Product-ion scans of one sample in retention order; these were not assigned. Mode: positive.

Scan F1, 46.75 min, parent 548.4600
	530.4942|100
	493.2911|62
	531.4559|61
	457.3990|17
	210.2295|15
	512.5267|14
	492.6860|12
	490.5916|11
	513.4401|8
	308.3061|8
	211.2371|7
	532.5463|7
	473.4484|7
	491.5296|7
	520.5022|7
	364.2140|6
	503.4474|5
	487.6757|5
	205.1118|5
	437.0210|5
	516.5131|4
	485.4029|4
	227.2568|4
	123.1605|4
	149.1149|4
	502.3026|4
	392.4753|3
	336.3165|3

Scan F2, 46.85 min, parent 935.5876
	675.5500|100
	309.2521|70
	905.9100|55
	307.3027|50
	848.5704|49
	917.7966|41
	905.0878|39
	746.5912|24
	875.6725|23
	918.8223|23
	282.9178|19
	676.6700|17
	927.2869|14
	653.6880|14
	883.2442|14
	874.5383|13
	489.4835|12
	629.5180|11
	286.8090|10
	384.4486|10
	651.3772|9
	601.6102|9
	654.7729|9
	899.7548|8
	652.5123|8
	796.3206|8
	830.6077|8
	564.3970|8

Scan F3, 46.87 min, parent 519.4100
	501.4578|100
	463.2972|33
	151.0800|8
	483.5833|8
	502.3939|6
	462.6761|5
	309.3198|4
	165.1230|4
	407.3986|4
	445.5457|3
	379.3291|3
	473.5728|3
	475.4729|3
	459.5260|3
	419.2162|3
	193.1931|3
	403.3825|3
	269.1808|3
	179.2276|3
	405.4370|3
	377.4659|3
	474.4886|2
	209.1610|2
	134.9928|2
	235.2626|2
	420.3567|2
	363.3232|2
	293.3390|2

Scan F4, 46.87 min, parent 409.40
	409.4044|100
	123.1163|31
	109.1006|29
	137.1319|20
	149.1318|19
	95.0848|19
	97.1005|18
	111.1162|18
	391.3917|18
	129.0903|14
	151.1474|14
	125.0954|13
	121.1005|11
	125.1317|10
	163.1474|9
	191.1787|9
	157.1212|8
	165.1628|7
	111.0800|6
	139.1110|6
	135.1163|6
	373.3798|6
	107.0847|6
	177.1626|5
	99.0797|5
	181.1584|5
	113.0954|4
	167.1424|4

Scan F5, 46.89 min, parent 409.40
	391.3524|100
	373.4146|24
	409.4021|22
	123.0681|13
	137.1203|11
	392.3936|10
	191.1880|8
	149.1303|8
	181.1526|6
	333.3711|5
	163.1258|5
	95.0817|5
	125.1097|5
	325.2933|5
	205.1857|4
	177.2222|4
	165.1864|4
	339.3821|4
	167.1393|4
	353.3837|4
	151.1351|3
	269.3171|3
	153.1757|3
	255.2307|3
	157.1516|3
	283.2367|3
	351.3791|3
	121.1540|3

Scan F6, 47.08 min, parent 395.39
	377.4020|100
	359.4115|29
	339.3407|12
	167.1452|11
	149.1445|10
	143.1076|9
	191.2181|9
	337.3310|8
	109.1183|7
	367.2669|6
	111.1122|6
	151.1386|5
	193.2317|4
	233.2519|4
	269.2849|3
	255.2780|3
	177.2196|3
	241.2855|3
	139.1293|3
	179.1945|3
	267.3321|2
	351.4199|2
	349.3337|2
	99.1388|2
	127.1455|2
	251.2527|2
	321.3795|2
	265.2366|2

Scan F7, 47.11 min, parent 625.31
	339.3025|100
	608.3354|42
	569.3480|34
	607.6953|27
	267.2066|16
	269.2885|11
	606.6612|10
	568.5388|8
	324.0214|8
	268.3071|5
	591.3109|5
	322.0867|4
	323.0085|4
	343.3267|4
	513.3581|3
	393.3445|2
	201.2392|2
	171.1830|2
	321.2160|2
	517.4255|2
	533.4725|2
	203.1826|2
	567.4805|2
	369.3249|2
	605.2073|1
	561.5543|1
	341.1637|1
	337.3737|1

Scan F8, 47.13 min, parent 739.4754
	721.6461|100
	184.1163|78
	680.5418|77
	681.6628|44
	683.5516|38
	603.6385|36
	475.3298|33
	185.1792|33
	679.7446|30
	722.6335|24
	663.6068|22
	720.7762|22
	533.4507|18
	419.3914|17
	676.5677|16
	665.7120|15
	457.4179|14
	707.5862|13
	529.6095|12
	285.1973|12
	565.9712|12
	376.3757|12
	694.4899|11
	649.5762|11
	554.5618|10
	695.6641|10
	703.6002|10
	401.2258|9

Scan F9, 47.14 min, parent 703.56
	184.0303|100
	685.7132|16
	185.0635|10
	645.5245|6
	309.2845|5
	186.0800|5
	683.6715|5
	686.6578|5
	643.7022|4
	671.5385|3
	684.9059|3
	695.3397|2
	692.7115|2
	497.3108|2
	668.3096|2
	647.5989|1
	646.8010|1
	517.5975|1
	667.5829|1
	692.0641|1

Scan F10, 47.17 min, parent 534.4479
	516.5602|100
	517.4852|26
	476.5548|16
	498.5600|15
	328.4072|15
	479.3373|13
	474.5470|10
	502.5627|9
	478.4874|8
	477.6613|7
	499.3754|7
	506.5181|6
	461.4386|6
	423.2528|5
	378.3817|5
	308.3138|5
	307.2306|5
	364.1254|4
	422.4928|4
	518.4270|4
	490.5286|4
	404.3348|4
	492.5508|4
	266.3107|4
	406.4171|3
	210.1360|3
	123.1224|3
	392.4001|3

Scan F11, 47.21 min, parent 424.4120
	406.4369|100
	407.4296|85
	369.1882|18
	368.4271|16
	365.4008|12
	388.4189|10
	396.4284|10
	382.4388|9
	284.3220|7
	352.3246|4
	324.3258|4
	392.4037|4
	409.4407|4
	338.3520|3
	125.1466|3
	281.2335|3
	380.4651|3
	298.3615|3
	378.4362|3
	363.4268|2
	389.4050|2
	123.1608|2
	394.3360|2
	239.1495|2
	367.3813|2
	349.4025|2
	169.1344|2
	110.1350|2

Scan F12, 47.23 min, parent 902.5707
	227.1619|100
	884.8649|31
	228.1274|24
	885.7584|20
	872.0352|18
	872.7657|18
	255.2195|17
	309.3309|13
	717.7060|12
	470.4306|11
	455.3037|11
	469.3666|9
	229.1268|8
	866.4781|8
	609.7080|7
	658.6213|7
	844.8259|7
	846.6917|7
	839.8009|6
	867.8121|6
	199.2093|5
	456.3643|5
	774.9613|5
	893.5991|5
	705.5892|5
	860.0183|5
	702.5283|4
	618.3093|4

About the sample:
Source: Homo sapiens
MS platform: LTQ Orbitrap Velos
Study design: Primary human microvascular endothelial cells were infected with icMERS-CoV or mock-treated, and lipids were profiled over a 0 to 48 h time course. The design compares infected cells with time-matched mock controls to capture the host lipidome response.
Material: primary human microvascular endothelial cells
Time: 48 h
Treatment: icMERS-CoV infection
Method: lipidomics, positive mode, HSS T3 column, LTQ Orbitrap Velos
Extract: MPLEx chloroform phase (lipids)
Study: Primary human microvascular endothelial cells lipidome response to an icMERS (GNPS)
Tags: omics, lipidomics, MERS-CoV
